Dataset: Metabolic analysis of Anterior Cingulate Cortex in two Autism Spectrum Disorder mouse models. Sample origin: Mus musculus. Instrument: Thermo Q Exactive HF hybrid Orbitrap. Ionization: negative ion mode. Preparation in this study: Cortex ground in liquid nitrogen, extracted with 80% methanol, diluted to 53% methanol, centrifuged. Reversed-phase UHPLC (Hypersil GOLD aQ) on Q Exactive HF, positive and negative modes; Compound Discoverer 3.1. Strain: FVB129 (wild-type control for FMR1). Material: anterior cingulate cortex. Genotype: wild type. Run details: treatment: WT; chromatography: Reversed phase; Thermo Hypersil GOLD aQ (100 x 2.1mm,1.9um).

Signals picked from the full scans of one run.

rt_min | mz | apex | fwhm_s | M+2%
4.88 | 236.0406 | 2.5e5 | 8 | -
4.88 | 235.0422 | 1.5e5 | 8 | -
4.88 | 116.9508 | 1.7e5 | 2 | -
4.88 | 236.0359 | 1.6e5 | 2 | -
4.89 | 235.9047 | 1.7e5 | 5 | -
4.89 | 236.9665 | 7.4e4 | 2 | -
4.90 | 409.8301 | 1.2e5 | 273 | -
4.91 | 116.9066 | 1.9e5 | 1 | -
4.92 | 255.2276 | 1.4e5 | 5 | -
4.92 | 116.9053 | 1.8e5 | 1 | -
4.92 | 236.0362 | 1.8e5 | 2 | -
4.93 | 236.9665 | 7.5e4 | 6 | -
4.94 | 255.3075 | 7.0e4 | 11 | -
4.97 | 235.9047 | 1.7e5 | 3 | -
5.00 | 235.9519 | 7.1e4 | 4 | -
5.04 | 116.9229 | 2.3e5 | 3 | -
5.04 | 235.0411 | 1.7e5 | 10 | -
5.04 | 255.3081 | 7.1e4 | 24 | -
5.04 | 236.0355 | 1.5e5 | 2 | -
5.05 | 235.9120 | 1.9e5 | 7 | -
5.06 | 234.9116 | 1.5e5 | 9 | -
5.06 | 235.9091 | 2.5e5 | 9 | -
5.06 | 116.9067 | 1.9e5 | 12 | -
5.06 | 116.9351 | 8.1e4 | 4 | -
5.06 | 255.1594 | 7.1e4 | 7 | -
5.07 | 255.2276 | 1.7e5 | 3 | -
5.08 | 116.9520 | 1.9e5 | 3 | -
5.08 | 283.3511 | 7.3e4 | 10 | -
5.11 | 234.9141 | 1.4e5 | 7 | -
5.12 | 235.9051 | 1.9e5 | 3 | -
5.12 | 116.9507 | 1.6e5 | 2 | -
5.12 | 234.9080 | 1.3e5 | 4 | -
5.13 | 236.0366 | 2.2e5 | 3 | -
5.15 | 207.9528 | 1.1e5 | 331 | -
5.15 | 235.9084 | 2.5e5 | 11 | -
5.15 | 116.9068 | 1.7e5 | 3 | -
5.15 | 255.1626 | 6.9e4 | 12 | -
5.15 | 116.9056 | 1.9e5 | 4 | -
5.15 | 236.0435 | 1.2e5 | 2 | -
5.17 | 235.0444 | 1.3e5 | 7 | -
5.18 | 235.9118 | 1.9e5 | 2 | -
5.18 | 234.9146 | 1.1e5 | 3 | -
5.18 | 236.9665 | 8.2e4 | 2 | -
5.19 | 410.8281 | 1.2e5 | 276 | -
5.20 | 116.9324 | 1.5e5 | 5 | -
5.21 | 162.9314 | 3.6e5 | 377 | -
5.21 | 235.9049 | 1.6e5 | 3 | -
5.22 | 234.9080 | 1.2e5 | 3 | -
5.22 | 234.9110 | 1.6e5 | 8 | -
5.22 | 255.2274 | 1.4e5 | 2 | -
5.23 | 236.9664 | 7.0e4 | 2 | -
5.24 | 116.9054 | 1.9e5 | 6 | -
5.25 | 236.0427 | 2.2e5 | 5 | -
5.30 | 236.0422 | 2.3e5 | 4 | -
5.30 | 235.9921 | 9.4e4 | 92 | -
5.31 | 116.9071 | 1.7e5 | 5 | -
5.32 | 273.0655 | 9.6e4 | 7 | -
5.32 | 116.9520 | 1.8e5 | 8 | -
5.35 | 234.9121 | 1.6e5 | 5 | -
5.35 | 236.0353 | 1.4e5 | 4 | -
5.35 | 116.9531 | 1.3e5 | 4 | -
5.35 | 235.9056 | 2.2e5 | 7 | -
5.36 | 235.0371 | 8.7e4 | 4 | -
5.36 | 255.1613 | 7.2e4 | 5 | -
5.38 | 116.9506 | 1.5e5 | 9 | -
5.39 | 234.9156 | 7.2e4 | 1 | -
5.40 | 255.2275 | 1.7e5 | 3 | -
5.40 | 116.9239 | 8.0e4 | 4 | -
5.41 | 235.9061 | 2.4e5 | 3 | -
5.41 | 236.9664 | 8.0e4 | 3 | -
5.42 | 235.9131 | 1.2e5 | 5 | -
5.43 | 116.9336 | 1.0e5 | 23 | -
5.44 | 235.0408 | 1.6e5 | 17 | -
5.44 | 283.3530 | 7.4e4 | 15 | -
5.45 | 971.3117 | 2.6e5 | 4 | -
5.45 | 1001.3229 | 1.2e5 | 4 | -
5.47 | 116.9336 | 9.8e4 | 8 | -
5.50 | 255.3097 | 7.1e4 | 4 | -
5.50 | 283.1776 | 7.0e4 | 10 | -
5.51 | 255.1590 | 7.4e4 | 10 | -
5.52 | 235.9094 | 2.6e5 | 8 | -
5.52 | 234.9106 | 1.6e5 | 6 | -
5.52 | 236.0350 | 1.2e5 | 2 | -
5.53 | 237.9779 | 2.1e5 | 88 | -
5.53 | 236.0420 | 2.3e5 | 2 | -
5.53 | 235.0438 | 1.4e5 | 2 | -
5.53 | 236.9665 | 9.1e4 | 3 | -
5.55 | 235.0388 | 1.4e5 | 8 | -
5.56 | 236.9664 | 7.2e4 | 2 | -
5.58 | 235.9067 | 2.6e5 | 7 | -
5.58 | 234.9092 | 1.6e5 | 7 | -
5.58 | 971.3120 | 1.3e5 | 3 | -
5.58 | 236.0429 | 2.0e5 | 3 | -
5.58 | 116.9529 | 1.4e5 | 3 | -
5.59 | 235.0445 | 1.2e5 | 3 | -
5.60 | 235.9130 | 1.3e5 | 3 | -
5.60 | 116.9326 | 1.7e5 | 3 | -
5.60 | 116.9348 | 9.3e4 | 2 | -
5.62 | 101.0611 | 5.1e5 | 138 | -
5.62 | 115.0404 | 4.3e5 | 615 | -
5.63 | 235.9626 | 8.2e4 | 1 | -
5.64 | 116.9511 | 1.9e5 | 7 | -
5.64 | 255.2276 | 1.6e5 | 1 | -
5.65 | 116.9222 | 4.7e5 | 1 | -
5.65 | 235.9120 | 2.1e5 | 2 | -
5.65 | 234.9146 | 1.3e5 | 3 | -
5.65 | 236.9665 | 7.2e4 | 4 | -
5.66 | 236.0425 | 2.2e5 | 3 | -
5.66 | 116.9527 | 1.4e5 | 3 | -
5.67 | 236.0382 | 2.7e5 | 11 | -
5.67 | 235.9626 | 9.0e4 | 2 | -
5.67 | 283.3510 | 7.1e4 | 4 | -
5.69 | 236.0354 | 1.6e5 | 3 | -
5.69 | 116.9514 | 1.7e5 | 5 | -
5.71 | 116.9066 | 1.7e5 | 5 | -
5.72 | 116.9223 | 5.1e5 | 1 | -
5.72 | 116.9332 | 1.6e5 | 11 | -
5.72 | 235.0391 | 1.5e5 | 4 | -
5.72 | 116.9345 | 1.0e5 | 2 | -
5.72 | 992.3170 | 1.0e5 | 4 | -
5.72 | 283.3548 | 6.8e4 | 5 | -
5.72 | 1022.3268 | 7.3e4 | 4 | -
5.74 | 235.9086 | 2.6e5 | 5 | -
5.74 | 116.9055 | 1.8e5 | 6 | -
5.74 | 236.0434 | 1.4e5 | 1 | -
5.74 | 255.1586 | 7.8e4 | 12 | -
5.74 | 115.8980 | 7.3e4 | 13 | -
5.74 | 160.8987 | 7.1e4 | 32 | -
5.76 | 116.9520 | 1.8e5 | 2 | -
5.77 | 236.0391 | 2.6e5 | 2 | -
5.77 | 116.9508 | 1.6e5 | 3 | -
5.77 | 116.9222 | 5.0e5 | 1 | -
5.77 | 235.9060 | 2.4e5 | 2 | -
5.77 | 234.9085 | 1.4e5 | 2 | -
5.78 | 249.9789 | 7.2e4 | 124 | -
5.80 | 235.9099 | 2.6e5 | 4 | -
5.80 | 236.0426 | 2.1e5 | 3 | -
5.83 | 235.0378 | 1.0e5 | 2 | -
5.84 | 116.9066 | 1.8e5 | 4 | -
5.84 | 236.0356 | 1.6e5 | 4 | -
5.84 | 234.9128 | 1.5e5 | 5 | -
5.85 | 116.9521 | 1.7e5 | 3 | -
5.85 | 235.0410 | 1.6e5 | 10 | -
5.85 | 115.9429 | 7.7e4 | 7 | -
5.85 | 283.3523 | 6.8e4 | 6 | -
5.87 | 235.9057 | 2.2e5 | 2 | -
5.87 | 234.9083 | 1.4e5 | 2 | -
5.88 | 116.9067 | 1.7e5 | 2 | -
5.88 | 236.0360 | 1.9e5 | 3 | -
5.88 | 235.0377 | 1.1e5 | 3 | -
5.90 | 116.9221 | 5.6e5 | 1 | -
5.90 | 255.1607 | 7.3e4 | 17 | -
5.92 | 160.9387 | 2.1e5 | 3 | -
5.92 | 283.1783 | 7.2e4 | 3 | -
5.92 | 116.9058 | 1.8e5 | 4 | -
5.92 | 115.8984 | 8.6e4 | 11 | -
5.94 | 116.9522 | 1.8e5 | 4 | -
5.94 | 115.9433 | 9.3e4 | 10 | -
5.94 | 234.9076 | 1.1e5 | 1 | -
5.96 | 236.0423 | 2.2e5 | 5 | -
5.97 | 234.9137 | 1.5e5 | 7 | -
6.00 | 236.0426 | 2.1e5 | 2 | -
6.00 | 116.9066 | 1.8e5 | 6 | -
6.00 | 115.9251 | 7.2e4 | 4 | -
6.01 | 116.9521 | 1.7e5 | 1 | -
6.02 | 283.1815 | 6.9e4 | 7 | -
6.03 | 235.9056 | 2.4e5 | 4 | -
6.04 | 235.0417 | 1.6e5 | 7 | -
6.05 | 235.0452 | 1.1e5 | 4 | -
6.06 | 235.9093 | 2.6e5 | 12 | -
6.06 | 234.9109 | 1.6e5 | 7 | -
6.06 | 115.8984 | 9.0e4 | 3 | -
6.06 | 283.1785 | 7.4e4 | 6 | -
6.08 | 160.9388 | 2.0e5 | 2 | -
6.10 | 116.9524 | 1.9e5 | 3 | -
6.10 | 235.0425 | 1.7e5 | 2 | -
6.10 | 115.9443 | 9.8e4 | 3 | -
6.10 | 160.9739 | 7.5e4 | 3 | -
6.11 | 236.0428 | 1.9e5 | 1 | -
6.11 | 116.9068 | 1.6e5 | 5 | -
6.12 | 116.9056 | 1.8e5 | 8 | -
6.12 | 115.8982 | 9.3e4 | 2 | -
6.13 | 116.9336 | 1.1e5 | 39 | -
6.13 | 142.9445 | 1.1e5 | 228 | -
6.14 | 236.0371 | 2.4e5 | 4 | -
6.14 | 116.9509 | 1.6e5 | 4 | -
6.14 | 235.0388 | 1.5e5 | 4 | -
6.14 | 143.0718 | 2.5e5 | 606 | -
6.14 | 116.0509 | 7.2e4 | 6 | -
6.15 | 203.0829 | 5.4e5 | 6 | -
6.15 | 235.9116 | 2.0e5 | 2 | -
6.15 | 234.9141 | 1.2e5 | 3 | -
6.15 | 160.9721 | 6.9e4 | 4 | -
6.16 | 283.3515 | 7.2e4 | 3 | -
6.16 | 255.3076 | 6.8e4 | 3 | -
6.17 | 235.9042 | 1.3e5 | 5 | -
6.17 | 234.9067 | 7.8e4 | 3 | -
6.17 | 255.2273 | 1.6e5 | 3 | -
6.17 | 283.2578 | 1.4e5 | 3 | -
6.17 | 115.8975 | 8.6e4 | 2 | -
6.20 | 283.1781 | 7.0e4 | 3 | -
6.21 | 235.9627 | 1.1e5 | 3 | -
6.22 | 115.9437 | 9.7e4 | 8 | -
6.22 | 236.9665 | 7.5e4 | 10 | -
6.23 | 116.9053 | 1.6e5 | 2 | -
6.24 | 255.1628 | 7.0e4 | 9 | -
6.25 | 116.9334 | 9.7e4 | 18 | -
6.26 | 235.9880 | 1.9e5 | 60 | -
6.26 | 317.0919 | 1.4e5 | 3 | -
6.27 | 234.9099 | 1.5e5 | 13 | -
6.28 | 235.9111 | 2.1e5 | 3 | -
6.29 | 116.9067 | 1.6e5 | 3 | -
6.29 | 137.0248 | 9.0e4 | 143 | -
6.30 | 116.9508 | 1.5e5 | 1 | -
6.30 | 235.0388 | 1.4e5 | 1 | -
6.31 | 841.2743 | 8.2e4 | 8 | -
6.31 | 234.9137 | 1.3e5 | 2 | -
6.34 | 236.0389 | 2.6e5 | 5 | -
6.34 | 116.9515 | 1.7e5 | 5 | -
6.38 | 115.9437 | 1.0e5 | 9 | -
6.39 | 115.9255 | 9.5e4 | 11 | -
6.40 | 235.9088 | 2.5e5 | 4 | -
6.40 | 116.9053 | 1.7e5 | 5 | -
6.40 | 234.9112 | 1.5e5 | 4 | -
6.40 | 115.8978 | 1.0e5 | 6 | -
6.40 | 255.1593 | 7.6e4 | 2 | -
6.40 | 283.1778 | 7.5e4 | 2 | -
6.41 | 236.0362 | 2.1e5 | 2 | -
6.41 | 235.0381 | 1.3e5 | 2 | -
6.43 | 234.9142 | 1.1e5 | 2 | -
6.46 | 116.9065 | 1.7e5 | 4 | -
6.46 | 283.1807 | 7.7e4 | 3 | -
6.47 | 235.0417 | 1.6e5 | 7 | -
6.47 | 116.9334 | 9.4e4 | 13 | -
6.47 | 160.9735 | 6.8e4 | 6 | -
6.49 | 235.9117 | 2.1e5 | 3 | -
6.49 | 234.9142 | 1.3e5 | 3 | -
6.49 | 236.0400 | 2.5e5 | 7 | -
6.50 | 115.8993 | 1.1e5 | 3 | -
6.52 | 174.9344 | 4.0e5 | 423 | -
6.52 | 235.9626 | 1.1e5 | 3 | -
6.54 | 235.9071 | 2.4e5 | 7 | -
6.54 | 236.0357 | 1.7e5 | 5 | -
6.54 | 116.9053 | 1.6e5 | 3 | -
6.54 | 234.9095 | 1.5e5 | 7 | -
6.54 | 115.8979 | 1.1e5 | 7 | -
6.54 | 255.1579 | 7.8e4 | 4 | -
6.55 | 116.9333 | 9.5e4 | 11 | -
6.56 | 236.0426 | 1.9e5 | 2 | -
6.56 | 115.9446 | 9.6e4 | 2 | -
6.56 | 116.9068 | 1.7e5 | 1 | -
6.56 | 235.9045 | 1.3e5 | 2 | -
6.56 | 234.9071 | 8.0e4 | 1 | -
6.57 | 116.9512 | 1.7e5 | 1 | -
6.57 | 115.9431 | 1.1e5 | 2 | -
6.57 | 255.3072 | 7.2e4 | 21 | -
6.57 | 283.3517 | 7.1e4 | 2 | -
6.60 | 235.9116 | 2.1e5 | 6 | -
6.60 | 234.9140 | 1.3e5 | 6 | -
6.60 | 235.0443 | 1.1e5 | 3 | -
6.61 | 236.0425 | 1.8e5 | 2 | -
6.62 | 236.9665 | 7.2e4 | 3 | -
6.63 | 115.9441 | 1.1e5 | 4 | -
6.64 | 160.9388 | 1.8e5 | 2 | -
6.68 | 116.9515 | 1.7e5 | 5 | -
6.69 | 285.2715 | 1.7e5 | 705 | -
6.70 | 115.9254 | 9.8e4 | 7 | -
6.70 | 116.9335 | 8.4e4 | 7 | -
6.70 | 235.9120 | 2.1e5 | 4 | -
6.70 | 255.1635 | 7.0e4 | 4 | -
6.70 | 116.9068 | 1.7e5 | 2 | -
6.70 | 115.8994 | 1.1e5 | 4 | -
6.73 | 260.1870 | 1.2e5 | 23 | -
6.74 | 234.9143 | 1.2e5 | 3 | -
6.75 | 235.9083 | 2.3e5 | 22 | -
6.75 | 116.9065 | 1.7e5 | 2 | -
6.75 | 235.0448 | 9.2e4 | 3 | -
6.75 | 255.1596 | 7.7e4 | 17 | -
6.75 | 283.1794 | 7.1e4 | 2 | -
6.75 | 116.9526 | 1.7e5 | 3 | -
6.75 | 115.9444 | 1.2e5 | 3 | -
6.77 | 235.0382 | 1.1e5 | 3 | -
6.80 | 235.9129 | 1.3e5 | 3 | -
6.80 | 115.9429 | 1.2e5 | 5 | -
6.81 | 283.3499 | 7.0e4 | 2 | -
6.81 | 234.9147 | 1.1e5 | 2 | -
6.81 | 115.8998 | 9.5e4 | 3 | -
6.82 | 171.0126 | 2.4e5 | 4 | -
6.82 | 361.1180 | 7.7e4 | 3 | -
6.83 | 235.0379 | 1.2e5 | 3 | -
6.83 | 826.7709 | 7.6e4 | 6 | -
6.83 | 115.9257 | 6.8e4 | 14 | -
6.84 | 116.9056 | 1.7e5 | 2 | -
6.84 | 826.2691 | 1.1e5 | 6 | -
6.84 | 283.1778 | 7.6e4 | 19 | -
6.85 | 236.0425 | 1.8e5 | 8 | -
6.85 | 235.0443 | 1.1e5 | 5 | -
6.86 | 115.9444 | 1.2e5 | 5 | -
6.90 | 115.8991 | 1.2e5 | 3 | -
6.91 | 116.9055 | 1.7e5 | 11 | -
6.93 | 235.9056 | 1.8e5 | 3 | -
6.93 | 234.9085 | 1.2e5 | 3 | -
6.96 | 116.9527 | 1.5e5 | 3 | -
6.96 | 235.9125 | 1.5e5 | 1 | -
6.96 | 234.9150 | 8.7e4 | 3 | -
6.99 | 175.9345 | 7.0e4 | 156 | -
6.99 | 235.9048 | 1.2e5 | 2 | -
6.99 | 255.3057 | 7.1e4 | 8 | -
7.00 | 116.9511 | 1.7e5 | 4 | -
7.02 | 234.9088 | 1.2e5 | 2 | -
7.04 | 116.9067 | 1.5e5 | 1 | -
7.04 | 826.2689 | 7.7e4 | 5 | -
7.05 | 115.9254 | 7.0e4 | 7 | -
7.06 | 255.1600 | 7.3e4 | 3 | -
7.06 | 234.9119 | 1.3e5 | 5 | -
7.06 | 826.7705 | 7.1e4 | 5 | -
7.06 | 283.1793 | 6.8e4 | 6 | -
7.08 | 235.0411 | 1.4e5 | 4 | -
7.08 | 115.9255 | 7.8e4 | 9 | -
7.09 | 236.0395 | 2.2e5 | 4 | -
7.09 | 176.9308 | 9.3e4 | 168 | -
7.09 | 255.3073 | 7.4e4 | 4 | -
7.09 | 283.3508 | 7.2e4 | 4 | -
7.11 | 115.8997 | 1.1e5 | 4 | -
7.11 | 116.9518 | 1.7e5 | 6 | -
7.11 | 115.9437 | 1.3e5 | 8 | -
7.11 | 235.9627 | 9.9e4 | 4 | -
7.12 | 235.9124 | 1.4e5 | 4 | -
7.12 | 116.9332 | 1.0e5 | 12 | -
7.12 | 234.9149 | 8.3e4 | 4 | -
7.12 | 116.9067 | 1.6e5 | 6 | -
7.12 | 784.1522 | 1.0e5 | 4 | -
7.12 | 115.9164 | 7.6e4 | 7 | -
7.15 | 159.1031 | 2.8e5 | 5 | -
7.15 | 115.8981 | 1.3e5 | 5 | -
7.15 | 236.0429 | 1.6e5 | 2 | -
7.15 | 235.0447 | 9.5e4 | 2 | -
7.18 | 235.9876 | 1.5e5 | 6 | -
7.19 | 115.9165 | 7.4e4 | 3 | -
7.19 | 115.8997 | 1.2e5 | 3 | -
7.21 | 255.1580 | 7.8e4 | 3 | -
7.21 | 283.1765 | 6.9e4 | 3 | -
7.21 | 115.9164 | 6.9e4 | 3 | -
7.22 | 115.9255 | 8.0e4 | 8 | -
7.23 | 115.9441 | 1.4e5 | 3 | -
7.23 | 236.0383 | 2.1e5 | 3 | -
7.23 | 235.9126 | 1.3e5 | 2 | -
7.24 | 201.1137 | 1.6e5 | 7 | -
7.24 | 235.9627 | 1.1e5 | 4 | -
7.26 | 235.9102 | 1.9e5 | 2 | -
7.26 | 115.8992 | 1.2e5 | 2 | -
7.26 | 283.1811 | 6.9e4 | 6 | -
7.28 | 236.9665 | 7.1e4 | 6 | -
7.29 | 116.9507 | 1.3e5 | 1 | -
7.29 | 235.0384 | 1.1e5 | 3 | -
7.31 | 235.0410 | 1.3e5 | 5 | -
7.31 | 283.3516 | 7.1e4 | 6 | -
7.32 | 255.3085 | 7.3e4 | 7 | -
7.32 | 116.9055 | 1.6e5 | 1 | -
7.33 | 235.9076 | 2.1e5 | 4 | -
7.33 | 116.9332 | 1.3e5 | 10 | -
7.33 | 255.1619 | 7.5e4 | 8 | -
7.34 | 234.9150 | 8.4e4 | 4 | -
7.34 | 235.9115 | 1.6e5 | 2 | -
7.34 | 115.8995 | 1.1e5 | 2 | -
7.35 | 236.0424 | 1.8e5 | 6 | -
7.35 | 235.0442 | 1.1e5 | 6 | -
7.35 | 236.0381 | 2.0e5 | 6 | -
7.37 | 235.9056 | 1.7e5 | 2 | -
7.37 | 234.9081 | 9.7e4 | 2 | -
7.38 | 235.9879 | 1.6e5 | 40 | -
7.39 | 235.9083 | 2.1e5 | 3 | -
7.39 | 116.9057 | 1.6e5 | 3 | -
7.39 | 115.8982 | 1.5e5 | 3 | -
7.39 | 234.9120 | 1.3e5 | 10 | -
7.40 | 235.0381 | 1.1e5 | 3 | -
7.41 | 143.9161 | 8.4e4 | 153 | -
7.43 | 135.0456 | 2.2e5 | 7 | -
7.43 | 116.9512 | 1.5e5 | 4 | -
7.43 | 115.9431 | 1.4e5 | 4 | -
7.43 | 235.9628 | 8.5e4 | 4 | -
7.43 | 283.3503 | 7.6e4 | 8 | -
7.47 | 116.9072 | 1.3e5 | 5 | -
7.47 | 115.8996 | 1.2e5 | 5 | -
7.47 | 236.0391 | 2.0e5 | 8 | -
7.49 | 116.9517 | 1.6e5 | 5 | -
7.49 | 115.9436 | 1.4e5 | 5 | -
7.51 | 235.9069 | 2.0e5 | 3 | -
7.51 | 116.9056 | 1.5e5 | 3 | -
7.51 | 115.8980 | 1.4e5 | 3 | -
7.53 | 234.9088 | 1.1e5 | 4 | -
7.54 | 116.9334 | 1.2e5 | 8 | -
7.54 | 116.9337 | 7.6e4 | 6 | -
7.56 | 235.9097 | 2.0e5 | 2 | -
7.57 | 115.9161 | 7.5e4 | 6 | -
7.60 | 235.9629 | 8.8e4 | 2 | -
7.61 | 236.0402 | 2.1e5 | 29 | -
7.61 | 116.9346 | 7.6e4 | 1 | -
7.61 | 235.0406 | 1.3e5 | 16 | -
7.62 | 235.9063 | 2.0e5 | 2 | -
